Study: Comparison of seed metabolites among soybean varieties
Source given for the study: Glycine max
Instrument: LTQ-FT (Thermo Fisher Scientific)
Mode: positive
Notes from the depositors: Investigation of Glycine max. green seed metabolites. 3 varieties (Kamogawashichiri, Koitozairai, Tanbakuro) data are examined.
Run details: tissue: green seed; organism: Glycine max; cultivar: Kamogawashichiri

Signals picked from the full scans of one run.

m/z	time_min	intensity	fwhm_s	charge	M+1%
376.048	16.22	1.6e3	29	-	-
380.043	16.22	1.6e3	21	-	-
102.548	16.25	3.8e3	9	-	-
246.119	16.25	3.7e3	11	-	-
102.549	16.25	3.6e3	11	-	-
206.096	16.25	2.5e3	11	-	-
376.053	16.25	1.5e3	21	-	-
609.228	16.25	1.3e3	65	-	-
561.173	16.32	4.8e3	16	-	-
476.580	16.40	2.9e3	8	-	-
810.872	16.44	1.5e3	21	-	-
469.354	16.44	1.1e3	15	-	-
357.082	16.48	2.9e3	16	-	-
568.285	16.48	2.3e3	13	-	-
610.296	16.48	8.8e2	21	-	-
376.018	16.53	1.3e3	16	-	-
235.173	16.53	1.0e3	48	-	-
811.444	16.53	7.8e2	21	-	-
249.206	16.57	1.3e3	54	-	-
1118.773	16.57	1.1e3	18	-	-
377.043	16.57	8.4e2	46	-	-
433.134	16.62	4.8e3	11	-	-
282.583	16.62	3.8e3	11	-	-
282.586	16.62	3.5e3	11	-	-
381.036	16.62	1.2e3	81	-	-
266.232	16.62	1.2e3	43	-	-
610.233	16.62	1.1e3	27	-	-
235.176	16.66	1.6e3	51	-	-
565.221	16.66	1.4e3	11	-	-
324.207	16.66	9.1e2	30	-	-
810.828	16.70	8.4e2	94	-	-
1120.692	16.70	7.8e2	13	-	-
811.920	16.75	2.2e3	90	-	-
435.136	16.75	1.8e3	11	-	-
810.898	16.79	1.3e3	43	-	-
380.022	16.79	9.0e2	62	-	-
464.140	16.84	4.7e3	17	-	-
1123.704	16.89	7.7e2	25	-	-
626.279	17.03	1.2e3	25	-	-
405.197	17.03	1.1e3	55	-	-
